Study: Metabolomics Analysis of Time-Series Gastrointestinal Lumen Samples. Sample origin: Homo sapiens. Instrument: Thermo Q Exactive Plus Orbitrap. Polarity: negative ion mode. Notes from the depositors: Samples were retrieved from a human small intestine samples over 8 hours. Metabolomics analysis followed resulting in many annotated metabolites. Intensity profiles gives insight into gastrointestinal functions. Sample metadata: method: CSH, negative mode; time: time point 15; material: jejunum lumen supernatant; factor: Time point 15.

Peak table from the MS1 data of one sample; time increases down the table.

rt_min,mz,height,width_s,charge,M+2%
9.23,212.052,2.3e5,8,-,-
9.24,465.324,1.3e5,1,-,-
9.25,332.994,1.3e5,3,-,-
9.27,633.654,1.8e5,3,-,-
9.27,239.095,1.2e5,5,-,-
9.28,214.080,7.6e5,4,1,-
9.28,212.099,1.8e5,10,-,-
9.28,213.015,9.2e4,30,-,-
9.29,344.929,2.7e5,10,-,-
9.29,426.981,2.0e5,6,-,-
9.29,156.980,1.5e5,3,-,-
9.29,262.926,1.1e5,10,-,-
9.30,156.011,8.0e5,390,-,-
9.32,201.024,2.6e5,39,-,-
9.32,434.980,1.3e5,2,-,-
9.32,274.971,1.1e5,1,-,-
9.32,427.017,1.6e5,3,-,-
9.32,227.201,1.4e5,18,-,-
9.32,486.899,1.4e5,2,-,-
9.33,157.086,1.4e5,5,-,-
9.34,141.045,2.4e5,15,-,-
9.34,218.963,1.1e5,6,-,-
9.35,348.965,1.5e5,8,-,-
9.35,154.995,1.2e5,12,-,-
9.35,159.977,1.1e5,3,-,-
9.37,141.022,3.0e5,20,-,-
9.37,203.989,1.2e5,3,-,-
9.39,362.981,1.3e5,10,-,-
9.39,482.985,1.3e5,20,-,-
9.40,805.623,2.1e5,2,-,-
9.40,705.551,1.6e5,1,-,-
9.40,445.353,1.6e5,2,-,-
9.40,394.262,1.4e5,12,-,-
9.40,494.919,1.4e5,8,-,-
9.40,297.152,1.2e5,12,-,-
9.40,483.326,1.8e5,2,-,-
9.40,336.909,1.7e5,3,-,-
9.40,450.314,1.6e5,2,-,-
9.41,619.460,2.3e5,8,-,-
9.41,316.984,1.9e5,4,-,-
9.41,379.268,1.9e5,3,-,-
9.41,445.220,1.8e5,4,-,-
9.41,220.995,1.8e5,4,-,-
9.41,891.677,1.4e5,5,-,-
9.41,143.990,1.3e5,3,-,-
9.42,748.612,7.9e5,6,-,-
9.42,465.325,1.7e5,4,-,-
9.42,262.975,1.5e5,11,-,-
9.42,797.591,1.5e5,5,-,-
9.42,759.617,1.2e5,9,-,-
9.42,212.927,3.3e5,2,-,-
9.42,211.226,3.1e5,4,-,-
9.42,171.138,2.3e5,7,-,-
9.42,821.641,1.3e5,3,-,-
9.43,819.638,4.4e5,9,-,-
9.43,344.134,3.0e5,13,-,-
9.43,121.028,2.3e5,3,-,-
9.43,282.251,1.8e5,2,-,-
9.43,262.926,1.3e5,9,-,-
9.44,749.616,4.6e5,4,-,-
9.44,492.361,3.8e5,15,-,-
9.44,507.373,2.9e5,9,-,-
9.44,298.129,2.7e5,16,-,-
9.44,325.183,2.4e5,33,-,-
9.45,820.640,3.8e5,7,-,-
9.45,434.337,2.9e5,13,-,-
9.45,284.267,2.4e5,5,-,-
9.45,137.026,2.0e5,2,-,-
9.45,577.413,1.9e5,6,1,-
9.45,439.282,1.7e5,6,-,-
9.45,508.935,1.3e5,10,-,-
9.45,481.329,4.2e5,19,1,-
9.45,777.590,2.1e5,5,-,-
9.45,196.024,1.6e5,6,-,-
9.45,256.082,1.6e5,7,-,-
9.45,213.132,1.3e5,6,-,-
9.45,280.978,1.2e5,5,-,-
9.46,115.919,1.7e5,4,-,-
9.46,269.088,1.6e5,4,-,-
9.46,374.894,1.2e5,18,-,-
9.47,316.103,2.4e5,12,-,-
9.48,127.036,1.3e5,2,-,-
9.49,116.971,3.1e5,44,-,-
9.49,137.026,2.3e5,2,-,-
9.49,163.111,2.1e5,8,-,-
9.49,148.112,1.7e5,2,-,-
9.50,314.927,3.3e5,129,-,-
9.50,862.682,1.8e5,2,-,-
9.50,434.980,1.5e5,2,-,-
9.50,143.990,1.2e5,3,-,-
9.50,795.593,1.9e5,3,-,-
9.51,233.923,1.6e5,4,-,-
9.51,215.081,9.6e4,6,-,-
9.52,135.034,2.1e5,2,-,-
9.52,155.945,1.6e5,5,-,-
9.53,157.010,1.1e5,4,-,-
9.55,212.055,4.2e5,21,-,-
9.55,374.013,1.6e5,3,-,-
9.55,227.201,1.2e5,15,-,-
9.56,211.226,3.3e5,4,-,-
9.57,212.927,3.6e5,4,-,-
9.57,234.920,2.0e5,24,-,-
9.57,263.012,1.7e5,4,-,-
9.57,337.235,1.2e5,16,-,-
9.57,316.977,1.0e5,7,-,-
9.58,396.930,2.3e5,11,-,-
9.58,232.978,1.8e5,6,-,-
9.58,140.985,3.0e5,7,-,-
9.59,135.034,2.4e5,6,-,-
9.59,212.100,2.1e5,5,-,-
9.59,463.011,1.9e5,3,-,-
9.59,213.020,1.7e5,31,-,-
9.59,440.948,1.6e5,2,-,-
9.60,141.047,2.0e5,7,-,-
9.60,705.552,1.3e5,4,-,-
9.60,176.948,1.3e5,6,-,-
9.60,297.997,1.2e5,4,-,-
9.61,212.134,8.0e5,3,-,-
9.61,300.009,1.3e5,6,-,-
9.62,141.000,7.7e5,26,-,-
9.62,212.052,2.2e5,8,-,-
9.62,277.028,1.2e5,4,-,-
9.63,141.009,2.3e5,8,-,-
9.63,310.901,1.9e5,5,-,-
9.64,137.026,2.4e5,9,-,-
9.65,370.868,1.3e5,11,-,-
9.66,288.030,1.9e5,20,-,-
9.66,382.914,1.6e5,4,-,-
9.66,218.962,1.2e5,27,-,-
9.66,224.022,1.9e5,12,-,-
9.66,352.977,1.6e5,3,-,-
9.66,188.970,1.5e5,4,-,-
9.66,486.899,1.2e5,5,-,-
9.66,226.054,1.1e5,11,-,-
9.66,272.095,1.1e5,6,-,-
9.67,176.982,1.8e5,7,-,-
9.68,212.021,9.5e5,4,-,-
9.69,135.034,2.3e5,3,-,-
9.70,116.927,1.8e5,2,-,-
9.72,214.080,9.4e5,5,-,-
9.72,292.010,1.5e5,4,-,-
9.72,212.103,1.1e5,3,-,-
9.74,212.099,1.7e5,7,-,-
9.75,199.169,1.4e5,6,-,-
9.75,159.977,1.1e5,7,-,-
9.76,137.026,2.3e5,7,-,-
9.76,181.008,1.9e5,2,-,-
9.77,155.000,8.8e5,259,-,-
9.78,292.891,1.8e5,3,-,-
9.78,507.374,1.8e5,9,-,-
9.78,192.957,1.6e5,3,-,-
9.78,136.990,1.4e5,3,-,-
9.78,212.134,9.0e5,3,-,-
9.78,286.911,1.7e5,2,-,-
9.78,482.985,1.3e5,14,-,-
9.79,220.995,1.8e5,8,-,-
9.80,227.201,1.3e5,2,-,-
9.81,212.096,2.7e5,21,-,-
9.81,212.927,2.5e5,4,-,-
9.81,137.026,2.4e5,8,-,-
9.82,248.996,1.6e5,3,-,-
9.82,157.086,1.6e5,6,-,-
9.82,213.019,1.6e5,8,-,-
9.82,486.899,1.3e5,3,-,-
9.82,414.998,1.3e5,3,-,-
9.83,217.038,1.5e5,2,-,-
9.84,141.047,2.4e5,8,-,-
9.84,434.980,1.4e5,2,-,-
9.84,297.152,1.2e5,3,-,-
9.85,213.133,1.8e5,20,-,-
9.85,215.081,1.0e5,6,-,-
9.87,212.014,7.5e5,5,-,-
9.87,194.987,1.7e5,11,-,-
9.87,412.917,1.5e5,12,-,-
9.87,278.938,1.5e5,3,-,-
9.88,212.126,6.1e5,3,-,-
9.88,398.985,1.7e5,3,-,-
9.88,405.303,1.4e5,5,-,-
9.89,116.971,3.3e5,16,-,-
9.89,135.034,2.8e5,6,-,-
9.89,213.020,1.5e5,7,-,-
9.89,196.024,1.3e5,7,-,-
9.89,508.984,1.4e5,5,-,-
9.90,282.251,1.5e5,4,-,-
9.91,805.622,1.3e5,10,-,-
9.91,795.593,1.3e5,16,-,-
9.91,258.078,1.1e5,3,-,-
9.92,141.009,2.6e5,21,-,-
9.93,212.045,1.4e5,2,-,-
9.95,137.026,2.2e5,9,-,-
9.96,240.944,2.1e5,5,-,-
9.96,577.413,1.7e5,3,-,-
9.97,214.080,8.7e5,4,1,-
9.97,213.136,1.5e5,3,-,-
9.97,266.962,1.3e5,4,-,-
9.98,139.006,4.7e5,11,-,-
9.98,227.201,1.5e5,9,-,-
9.98,156.980,1.4e5,3,-,-
9.98,508.348,1.4e5,4,-,-
9.98,154.995,1.3e5,6,-,-
10.00,212.100,2.3e5,10,-,-
10.01,300.911,1.5e5,3,-,-
10.01,334.106,1.2e5,7,-,-
10.01,418.966,1.8e5,7,-,-
10.01,417.321,1.4e5,3,-,-
10.02,212.926,2.2e5,2,-,-
10.02,211.227,2.1e5,2,-,-
10.02,262.926,1.2e5,6,-,-
10.03,316.984,2.0e5,3,-,-
10.03,337.235,1.3e5,9,-,-
10.04,141.023,2.0e5,4,-,-
10.04,212.045,1.6e5,2,-,-
10.04,286.111,1.4e5,5,-,-
10.04,220.019,1.4e5,8,-,-
10.05,373.046,1.9e5,3,-,-
10.05,394.287,1.5e5,3,-,-
10.06,445.220,1.9e5,4,-,-
10.07,137.026,2.5e5,11,-,-
10.07,239.095,1.9e5,5,-,-
10.07,480.988,1.3e5,2,-,-
10.07,414.886,1.3e5,2,-,-
10.07,777.590,1.2e5,2,-,-
10.08,118.028,2.3e5,8,-,-
10.08,316.977,1.1e5,2,-,-
10.09,300.125,1.3e5,5,-,-
10.10,213.089,1.8e5,4,-,-
10.13,141.047,2.4e5,3,-,-
10.13,292.891,1.9e5,3,-,-
10.14,418.912,1.5e5,4,-,-
10.14,404.950,1.3e5,3,-,-
10.15,523.000,1.6e5,6,-,-
10.15,705.551,1.4e5,3,-,-
10.16,141.023,1.9e5,2,-,-
10.17,212.096,2.6e5,13,-,-
10.17,138.018,1.4e5,3,-,-
10.18,274.180,1.3e5,10,-,-
10.20,163.111,2.4e5,16,-,-
10.20,198.058,2.3e5,31,-,-
10.20,141.010,2.0e5,4,-,-
10.20,434.980,1.2e5,8,-,-
10.21,140.985,3.1e5,9,-,-
10.21,135.034,2.5e5,10,-,-
10.21,212.104,9.4e4,6,-,-
10.23,277.027,1.2e5,6,-,-
10.23,412.917,1.5e5,4,-,-
10.25,414.886,1.1e5,6,-,-
10.27,186.112,2.0e5,3,-,-
10.27,212.021,7.9e5,4,-,-
10.27,157.086,2.0e5,5,-,-
10.27,136.990,1.5e5,3,-,-
10.27,215.081,1.2e5,6,-,-
10.29,213.089,1.6e5,7,-,-
10.30,508.935,2.0e5,5,-,-
10.30,316.983,1.8e5,7,-,-
10.30,213.133,1.4e5,10,-,-
10.31,551.031,1.3e5,29,-,-
10.32,212.926,2.5e5,7,-,-
10.32,126.091,1.9e5,4,-,-
10.32,171.138,1.9e5,17,-,-
10.33,213.014,1.4e5,6,-,-
10.34,212.127,6.8e5,3,-,-
10.34,140.986,3.3e5,6,-,-
10.34,128.003,2.2e5,7,-,-
10.34,256.956,1.4e5,7,-,-
10.37,148.112,1.8e5,4,-,-
10.38,213.134,1.7e5,27,-,-
10.38,705.552,1.2e5,5,-,-
10.39,396.930,2.5e5,8,-,-
10.39,332.995,1.9e5,6,-,-
10.40,176.982,2.7e5,4,-,-
10.40,348.965,2.1e5,4,-,-
10.40,440.948,1.9e5,4,-,-
10.40,212.048,1.8e5,8,-,-
10.40,154.995,1.2e5,8,-,-
10.40,877.661,1.2e5,4,-,-
10.41,284.990,4.9e5,195,-,-
10.41,278.938,1.6e5,4,-,-
10.41,404.896,1.3e5,8,-,-
10.41,334.949,1.2e5,9,-,-
10.41,619.460,1.9e5,3,-,-
10.41,192.957,1.8e5,3,-,-
10.41,347.010,1.7e5,6,-,-
10.41,146.023,1.3e5,6,-,-
10.41,176.948,1.3e5,3,-,-
10.42,218.005,5.1e5,244,1,-
10.42,156.980,1.9e5,5,-,-
10.42,210.931,1.2e5,8,-,-
10.42,274.180,1.1e5,13,-,-
10.43,135.034,2.9e5,6,-,-
10.43,232.965,1.3e5,12,-,-
10.43,450.314,2.3e5,8,-,-
10.43,212.104,1.6e5,4,-,-
10.43,409.244,1.5e5,3,-,-
10.43,508.984,1.4e5,6,-,-
10.43,246.980,1.4e5,6,-,-
10.44,211.226,2.5e5,3,-,-
10.44,198.058,2.4e5,21,-,-
10.44,383.174,1.5e5,18,-,-
10.44,337.235,1.4e5,4,-,-
10.44,404.951,1.2e5,12,-,-
10.45,494.919,1.6e5,3,-,-
10.45,212.046,1.4e5,9,-,-
10.46,300.911,1.4e5,3,-,-
10.46,212.052,2.5e5,15,-,-
10.46,115.919,1.9e5,2,-,-
10.47,439.282,2.2e5,9,-,-
10.47,227.201,1.5e5,3,-,-
10.47,370.243,1.3e5,6,-,-
10.48,394.287,1.8e5,7,-,-
10.48,358.945,3.1e5,69,-,-
10.48,493.356,1.5e5,4,-,-
10.49,213.019,1.7e5,12,-,-
10.49,363.256,1.4e5,13,-,-
10.49,270.974,1.3e5,6,-,-
10.50,717.748,1.9e5,3,-,-
10.50,777.591,1.8e5,3,1,-
10.50,482.332,1.7e5,3,-,-
10.50,508.348,1.6e5,3,-,-
10.51,405.303,1.7e5,5,-,-
10.51,820.640,1.9e5,4,1,-
10.51,199.169,1.7e5,4,-,-
10.51,302.088,1.4e5,3,-,-
10.53,359.152,1.8e5,5,-,-
10.53,310.901,1.3e5,8,-,-
10.54,155.945,1.6e5,6,-,-
10.54,379.279,1.5e5,5,-,-
10.55,215.009,1.8e5,14,-,-
10.56,933.724,2.2e5,9,1,-
10.56,465.325,1.8e5,8,-,-
10.57,300.125,1.6e5,3,-,-
10.57,286.911,1.5e5,3,-,-
10.58,316.984,2.4e5,2,-,-
10.58,139.006,5.0e5,12,-,-
10.58,212.097,2.9e5,8,-,-
10.58,141.022,2.8e5,29,-,-
10.58,220.019,1.4e5,9,-,-
10.59,214.079,9.5e5,11,-,-
10.59,332.270,1.5e5,3,-,-
10.59,213.022,1.5e5,7,-,-
10.60,140.986,2.9e5,4,-,-
10.60,141.047,2.6e5,5,-,-
10.60,213.136,1.4e5,4,-,-
10.60,254.960,5.3e5,209,-,-
10.61,141.052,3.9e5,42,-,-
10.61,263.012,2.5e5,10,-,-
10.61,121.028,1.9e5,9,-,-
10.61,146.023,1.3e5,5,-,-
10.62,214.080,8.7e5,6,1,-
10.62,211.226,2.9e5,3,-,-
10.62,212.927,2.7e5,2,-,-
10.62,232.978,1.6e5,6,-,-
10.62,129.091,1.4e5,3,-,-
10.62,157.011,1.1e5,4,-,-
10.64,141.009,2.5e5,26,-,-
10.65,417.321,1.3e5,5,-,-
10.65,245.067,1.3e5,3,-,-
10.66,212.052,2.6e5,9,-,-
10.66,279.232,1.3e5,13,-,-
10.67,143.020,4.1e5,62,-,-
10.68,140.984,3.5e5,8,-,-
10.68,217.038,1.5e5,8,-,-
10.68,384.970,1.2e5,12,-,-
10.69,137.026,2.1e5,6,-,-
10.70,135.034,2.5e5,17,-,-
10.71,440.948,2.1e5,7,-,-
10.72,176.982,2.7e5,3,-,-
10.72,310.901,1.5e5,4,-,-
10.73,141.045,3.1e5,15,-,-
10.74,497.001,1.7e5,3,-,-
10.74,418.912,1.5e5,9,-,-
10.74,256.956,1.2e5,20,-,-
10.75,212.021,9.6e5,4,-,-
10.75,483.326,1.7e5,3,-,-
10.75,143.990,1.5e5,3,-,-
10.75,522.951,1.2e5,3,-,-
10.75,336.909,1.9e5,2,-,-
10.75,233.923,1.4e5,2,-,-
10.76,212.926,2.1e5,2,-,-
10.76,211.227,2.0e5,3,-,-
10.76,212.096,1.8e5,3,-,-
10.76,266.962,1.7e5,3,-,-
10.77,347.010,2.0e5,3,-,-
10.78,486.899,1.4e5,4,-,-
10.79,262.020,2.3e5,3,-,-
10.79,387.061,1.6e5,6,-,-
10.79,213.022,1.5e5,5,-,-
10.80,148.112,2.0e5,2,-,-
10.80,300.009,1.4e5,14,-,-
10.81,159.977,1.2e5,10,-,-
10.82,269.088,2.7e5,3,-,-
10.82,1001.804,1.4e5,7,-,-
10.82,135.034,2.2e5,4,-,-
10.82,156.980,2.1e5,3,-,-
10.83,154.995,1.6e5,6,-,-
10.83,429.013,1.3e5,5,-,-
10.84,115.919,2.5e5,2,-,-
10.84,482.985,1.6e5,2,-,-
10.85,135.034,2.4e5,7,-,-
10.85,332.995,1.8e5,3,-,-
10.85,143.070,1.4e5,2,-,-
